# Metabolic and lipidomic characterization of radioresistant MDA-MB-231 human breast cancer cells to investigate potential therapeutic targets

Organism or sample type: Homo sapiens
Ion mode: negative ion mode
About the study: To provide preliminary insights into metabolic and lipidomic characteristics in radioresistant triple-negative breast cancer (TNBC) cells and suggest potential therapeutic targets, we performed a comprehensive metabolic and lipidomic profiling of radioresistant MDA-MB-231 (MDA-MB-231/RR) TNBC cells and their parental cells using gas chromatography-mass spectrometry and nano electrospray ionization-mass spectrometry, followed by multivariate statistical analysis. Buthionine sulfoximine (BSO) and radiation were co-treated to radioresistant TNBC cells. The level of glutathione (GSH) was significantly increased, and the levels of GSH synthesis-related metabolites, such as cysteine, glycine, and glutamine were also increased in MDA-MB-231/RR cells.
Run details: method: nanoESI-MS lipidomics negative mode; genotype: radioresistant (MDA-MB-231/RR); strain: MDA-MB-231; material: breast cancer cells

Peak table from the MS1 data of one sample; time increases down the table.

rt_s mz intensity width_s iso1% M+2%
60 1077.0 2.9e3 6 - -
60 616.3 6.0e3 1 - -
60 750.5 3.8e3 6 67 -
60 791.4 3.4e3 8 - -
60 554.2 3.4e3 2 - -
60 621.8 3.0e3 2 - -
60 535.8 5.4e3 4 - -
60 861.6 4.4e3 6 64 -
60 777.6 3.7e3 7 - -
60 776.5 3.7e3 4 - -
60 511.4 3.4e3 3 - -
60 618.4 3.1e3 3 - -
60 886.6 7.3e3 7 66 -
60 761.1 6.7e3 7 - -
60 539.1 5.9e3 5 - -
60 836.4 4.3e3 9 - -
60 590.0 4.3e3 1 - -
60 606.0 3.9e3 4 - -
60 1069.5 3.6e3 3 - -
60 1039.0 3.3e3 1 - -
60 549.5 3.3e3 3 - -
60 533.3 3.1e3 4 - -
60 889.7 3.0e3 4 - -
60 863.6 4.8e3 2 - -
60 642.0 4.2e3 12 - -
60 617.4 3.7e3 3 - -
60 640.5 3.6e3 5 - -
60 577.1 3.6e3 5 - -
60 533.9 3.2e3 8 - -
60 817.5 3.0e3 7 - -
60 558.9 7.3e3 11 - -
60 808.3 6.9e3 2 80 -
60 552.2 4.9e3 8 - -
60 1067.2 4.2e3 3 - -
60 832.3 4.1e3 8 - -
60 1065.7 3.8e3 8 - -
60 1063.6 3.5e3 8 - -
60 792.4 3.5e3 3 - -
60 642.5 3.5e3 3 - -
60 1062.7 3.3e3 10 - -
60 1041.6 3.3e3 3 - -
60 1071.1 3.2e3 7 - -
60 641.3 2.9e3 6 - -
60 836.9 2.9e3 1 - -
60 614.0 6.0e3 5 - -
60 609.6 6.0e3 7 - -
60 718.6 6.0e3 4 - -
60 766.5 4.7e3 7 - -
60 757.9 4.5e3 9 - -
60 1066.8 4.4e3 5 - -
60 836.6 3.8e3 12 - -
60 508.6 3.7e3 3 - -
60 1061.3 3.6e3 7 - -
61 887.6 6.7e3 10 - -
61 579.3 4.1e3 5 - -
61 749.6 4.0e3 8 - -
61 834.8 3.5e3 2 - -
61 1039.2 3.5e3 13 - -
61 559.4 5.2e3 2 - -
61 642.1 4.4e3 8 - -
61 623.3 3.0e3 6 - -
61 568.2 7.8e3 8 - -
61 818.5 7.6e3 8 - -
61 583.9 5.8e3 3 - -
61 759.1 4.6e3 6 - -
61 776.5 4.0e3 6 - -
61 1064.7 4.0e3 4 - -
61 749.5 3.9e3 8 - -
61 784.3 5.6e3 10 - -
61 748.8 4.7e3 1 - -
61 600.1 4.7e3 8 - -
61 566.6 5.0e3 1 - -
61 607.4 4.5e3 4 - -
61 775.6 4.1e3 8 - -
61 600.0 4.1e3 4 - -
61 750.5 3.8e3 5 - -
61 1039.7 3.6e3 12 - -
61 1042.4 3.2e3 9 - -
61 820.4 2.9e3 12 - -
61 761.6 6.8e3 1 - -
61 597.0 5.2e3 6 - -
61 784.8 5.2e3 7 - -
61 887.8 3.9e3 1 - -
61 722.5 3.7e3 6 - -
61 569.3 3.5e3 7 - -
61 1062.2 3.5e3 7 - -
61 617.5 3.4e3 2 - -
61 1090.9 3.1e3 2 - -
61 553.1 3.0e3 7 - -
61 838.5 3.0e3 3 - -
61 588.9 3.0e3 4 - -
61 592.1 7.9e3 6 - -
61 578.1 7.9e3 7 - -
61 567.2 5.9e3 5 - -
61 718.8 5.2e3 1 - -
61 551.1 4.6e3 8 - -
61 1062.7 4.2e3 4 - -
61 861.6 4.1e3 3 50 -
61 1013.7 3.1e3 2 83 -
61 617.7 3.1e3 6 - -
61 539.1 5.4e3 4 - -
61 550.1 5.2e3 10 - -
61 833.0 4.0e3 4 - -
61 569.2 3.4e3 4 56 -
61 831.0 3.4e3 5 - -
61 605.0 3.1e3 6 - -
61 716.7 3.0e3 2 - -
61 556.3 2.9e3 4 - -
62 789.2 8.1e3 3 - -
62 596.1 7.9e3 6 - -
62 558.9 7.0e3 2 - -
62 557.8 3.7e3 6 - -
62 595.5 5.2e3 4 - -
62 863.7 4.1e3 5 - -
62 509.4 4.0e3 4 - -
62 618.1 3.9e3 10 - -
62 667.5 3.0e3 1 - -
62 747.6 7.6e3 6 - -
62 593.6 5.8e3 2 - -
62 540.2 4.6e3 6 - -
62 1013.6 3.7e3 3 - -
62 591.3 3.5e3 4 - -
62 1070.0 3.4e3 2 - -
62 764.5 3.3e3 8 - -
62 783.1 3.3e3 4 - -
62 668.3 3.0e3 5 - -
62 548.1 2.9e3 5 - -
62 748.6 6.2e3 8 - -
62 792.4 3.4e3 6 53 -
62 611.9 7.7e3 4 - -
62 536.1 5.9e3 3 - -
62 761.9 4.8e3 2 63 -
62 551.4 3.4e3 4 - -
62 1059.0 2.9e3 2 - -
62 568.2 6.3e3 2 - -
62 600.2 4.5e3 3 - -
62 627.9 3.1e3 6 - -
62 596.3 7.5e3 1 - -
62 539.3 4.9e3 2 - -
62 511.1 4.2e3 10 - -
62 579.8 4.1e3 3 - -
62 831.8 3.8e3 13 - -
62 1088.6 3.6e3 5 92 -
62 864.5 3.5e3 6 - -
62 1058.2 3.3e3 8 63 -
62 626.4 3.1e3 2 - -
62 693.7 3.0e3 3 - -
62 790.4 5.7e3 6 - -
62 576.0 5.4e3 5 - -
62 580.1 5.3e3 7 - -
62 719.5 3.5e3 2 - -
62 835.2 3.4e3 8 - -
62 648.2 3.2e3 5 - -
62 1060.4 3.1e3 9 - -
62 1012.7 3.1e3 2 - -
63 579.3 4.7e3 4 - -
63 810.8 3.6e3 1 - -
63 1014.5 3.6e3 8 68 -
63 722.6 3.2e3 3 - -
63 552.5 3.1e3 2 - -
63 763.4 3.0e3 6 - -
63 638.1 2.9e3 7 - -
63 1040.7 5.4e3 5 - -
63 805.3 5.0e3 4 - -
63 509.0 4.3e3 6 - -
63 589.3 4.1e3 10 - -
63 1088.8 3.2e3 6 - -
63 1029.7 3.0e3 3 - -
63 616.4 7.5e3 2 - -
63 582.9 7.4e3 10 - -
63 595.8 5.6e3 2 - -
63 818.6 5.6e3 1 - -
63 758.2 5.4e3 11 - -
63 642.1 4.9e3 4 - -
63 721.5 3.7e3 2 - -
63 844.5 3.4e3 4 66 -
63 865.6 3.3e3 4 - -
63 640.4 3.2e3 5 - -
63 762.4 3.9e3 9 - -
63 886.3 3.5e3 1 - -
63 639.8 3.5e3 5 - -
63 550.7 3.5e3 2 - -
63 1028.2 3.1e3 3 - -
63 913.6 3.1e3 2 - -
63 808.7 7.2e3 10 - -
63 611.2 6.8e3 5 - -
63 560.3 4.3e3 3 - -
63 816.6 3.1e3 1 - -
63 612.3 6.0e3 4 - -
63 834.5 4.4e3 3 - -
63 577.4 4.3e3 3 - -
63 626.2 3.8e3 7 - -
63 744.6 3.5e3 7 75 -
63 751.5 3.0e3 3 - -
63 812.5 3.0e3 2 - -
63 608.1 7.5e3 5 - -
63 718.5 6.2e3 2 - -
63 576.2 5.2e3 6 - -
63 538.6 4.1e3 5 - -
63 832.5 4.0e3 7 - -
63 774.5 3.5e3 6 - -
63 767.5 3.1e3 2 - -
63 622.3 3.0e3 7 - -
63 580.3 6.3e3 4 - -
63 759.3 5.0e3 4 - -
63 582.1 4.9e3 1 - -
63 750.6 4.6e3 4 54 -
63 641.2 3.7e3 1 - -
63 643.1 3.4e3 5 - -
63 773.6 2.9e3 6 - -
64 761.3 6.7e3 7 - -
64 666.2 6.5e3 7 - -
64 606.1 3.7e3 6 - -
64 746.6 3.4e3 4 - -
64 591.3 3.2e3 1 - -
64 609.1 7.3e3 10 - -
64 583.5 6.2e3 10 - -
64 567.7 4.9e3 3 - -
64 864.7 4.3e3 8 - -
64 719.6 4.2e3 4 - -
64 1066.3 4.0e3 10 - -
64 819.7 3.4e3 1 - -
64 1069.4 3.4e3 6 - -
64 578.8 3.0e3 4 - -
64 565.7 5.7e3 3 - -
64 1068.9 3.5e3 3 - -
64 629.4 3.2e3 3 - -
64 816.3 3.1e3 11 - -
64 578.2 7.7e3 4 - -
64 561.9 7.7e3 3 - -
64 615.6 6.6e3 4 - -
64 607.0 5.9e3 9 - -
64 580.8 4.1e3 9 - -
64 836.6 4.1e3 3 - -
64 1030.0 3.8e3 2 - -
64 511.2 3.7e3 1 - -
64 1038.4 3.2e3 7 - -
64 578.0 6.3e3 2 - -
64 538.1 5.2e3 5 - -
64 766.6 4.6e3 6 - -
64 1062.4 3.8e3 2 - -
64 630.0 3.7e3 8 - -
64 883.7 3.6e3 1 - -
64 759.9 8.0e3 3 - -
64 789.5 7.9e3 5 - -
64 613.2 5.9e3 13 - -
64 863.6 5.2e3 3 - -
64 1040.5 4.9e3 10 - -
64 598.1 4.1e3 10 - -
64 861.7 4.1e3 4 - -
64 591.3 4.0e3 3 - -
64 641.0 3.6e3 7 - -
64 1059.6 3.5e3 6 - -
64 883.6 3.4e3 8 - -
64 536.3 7.5e3 2 - -
64 560.9 7.1e3 4 - -
64 1057.6 3.1e3 1 - -
65 558.2 4.1e3 3 - -
65 1040.8 3.8e3 4 - -
65 1038.6 3.5e3 5 - -
65 792.6 3.4e3 3 - -
65 844.4 3.1e3 2 - -
65 834.4 4.6e3 8 - -
65 1067.7 4.5e3 7 - -
65 1065.8 4.3e3 2 - -
65 618.3 4.1e3 4 - -
65 1030.7 3.8e3 4 - -
65 1044.0 3.4e3 3 - -
65 745.6 3.3e3 2 - -
65 775.7 3.2e3 1 - -
65 633.7 3.0e3 2 - -
65 654.6 2.9e3 3 - -
65 886.8 6.3e3 2 - -
65 567.2 6.1e3 6 - -
65 790.6 5.8e3 3 55 -
65 1068.4 4.4e3 10 92 -
65 640.1 4.2e3 8 - -
65 1059.1 3.5e3 2 - -
65 1062.0 3.4e3 4 90 -
65 863.8 3.4e3 3 - -
65 1061.5 3.1e3 7 - -
65 718.6 6.5e3 3 - -
65 835.7 4.6e3 2 63 -
65 632.1 4.1e3 5 - -
65 819.6 3.4e3 1 - -
65 819.2 3.1e3 2 - -
65 887.7 6.6e3 4 - -
65 748.6 6.6e3 2 - -
65 766.6 4.8e3 2 - -
65 593.2 4.3e3 4 - -
65 633.2 4.0e3 1 - -
65 1012.7 3.9e3 3 - -
65 591.1 3.6e3 5 - -
65 774.6 3.5e3 2 - -
65 1090.6 3.4e3 3 - -
65 533.3 3.1e3 4 - -
65 693.5 3.1e3 8 - -
65 810.7 3.7e3 7 81 -
65 569.2 3.6e3 3 - -
65 551.4 3.5e3 2 - -
65 1062.8 3.5e3 3 - -
65 540.3 3.4e3 2 - -
65 592.7 3.4e3 3 - -
65 789.4 7.7e3 8 - -
65 761.5 6.6e3 4 - -
65 747.6 6.4e3 1 - -
65 616.9 5.2e3 4 - -
65 579.1 4.5e3 3 - -
65 719.6 3.9e3 2 - -
65 589.2 3.5e3 4 - -
65 554.1 3.0e3 1 - -
65 595.2 7.1e3 8 - -
65 598.3 4.6e3 8 - -
65 833.9 3.9e3 2 - -
65 1040.4 3.6e3 1 - -
65 721.6 3.1e3 2 - -
65 1096.9 3.0e3 1 - -
65 1088.9 3.0e3 3 - -
65 553.2 3.0e3 4 - -
66 614.1 5.9e3 5 - -
66 759.5 5.6e3 2 - -
66 597.3 4.7e3 6 - -
66 538.7 4.4e3 1 - -
66 550.0 4.2e3 1 - -
66 1087.2 4.0e3 2 - -
66 1041.7 3.5e3 4 75 -
66 656.4 3.3e3 4 - -
66 1060.3 3.0e3 3 - -
66 592.3 6.5e3 3 - -
66 566.7 6.3e3 2 - -
66 609.3 6.2e3 2 - -
66 559.0 6.0e3 4 - -
66 1064.5 4.9e3 3 87 -
66 600.2 4.9e3 2 56 -
66 819.5 4.7e3 6 76 -
66 632.6 4.6e3 3 - -
66 623.9 4.2e3 2 - -
66 581.1 4.1e3 3 - -
66 1040.0 4.0e3 5 - -
66 762.5 3.8e3 1 - -
66 1060.9 3.8e3 2 - -
66 764.6 3.8e3 2 - -
66 1061.5 3.7e3 1 - -
66 776.6 3.5e3 6 - -
66 1060.6 3.4e3 8 - -
66 510.6 3.4e3 1 - -
66 511.3 3.3e3 2 - -
66 637.6 3.3e3 1 - -
66 549.4 3.3e3 3 - -
66 644.2 3.2e3 5 62 -
66 1086.4 3.1e3 4 - -
66 888.8 3.0e3 2 - -
66 568.4 6.7e3 4 43 -
66 536.1 6.6e3 3 - -
66 805.5 5.8e3 2 82 -
66 790.4 5.3e3 5 63 -
66 567.2 5.3e3 1 - -
66 557.1 5.1e3 3 - -
66 783.6 4.9e3 4 - -
66 667.1 4.5e3 3 - -
66 587.6 4.4e3 2 - -
66 809.4 4.4e3 2 - -
66 551.1 4.3e3 2 - -
66 833.2 4.2e3 7 - -
66 1066.7 4.2e3 1 - -
66 552.3 3.4e3 2 - -
66 635.0 3.2e3 3 - -
66 637.2 3.0e3 4 - -
66 628.5 3.0e3 1 - -
66 609.6 7.6e3 2 - -
66 568.1 7.6e3 4 38 22
66 666.3 7.3e3 2 57 -
66 596.3 7.3e3 1 56 -
66 612.4 7.2e3 3 - -
66 582.3 6.7e3 3 - -
66 833.4 6.3e3 1 - -
66 614.3 5.9e3 2 - -
66 615.2 5.9e3 4 - -
66 590.2 5.8e3 4 - -
66 539.1 5.7e3 4 - -
66 806.8 5.7e3 6 - -
66 632.9 5.7e3 3 62 -
66 758.4 5.6e3 6 - -
66 831.4 5.3e3 1 81 -
66 550.3 5.3e3 7 - -
66 557.2 5.1e3 1 - -
66 632.3 4.9e3 5 - -
66 576.4 4.9e3 4 - -
66 833.8 4.8e3 7 - -
66 559.8 4.8e3 4 - -
66 614.6 4.7e3 1 - -
66 805.8 4.6e3 4 - -
66 1068.6 4.6e3 7 94 -
66 832.8 4.5e3 3 - -
66 581.3 4.2e3 2 - -
66 1067.1 4.2e3 3 - -
66 1062.2 4.0e3 1 - -
66 552.1 4.0e3 3 - -
66 404.1 4.0e3 1 - -
66 642.3 4.0e3 3 59 -
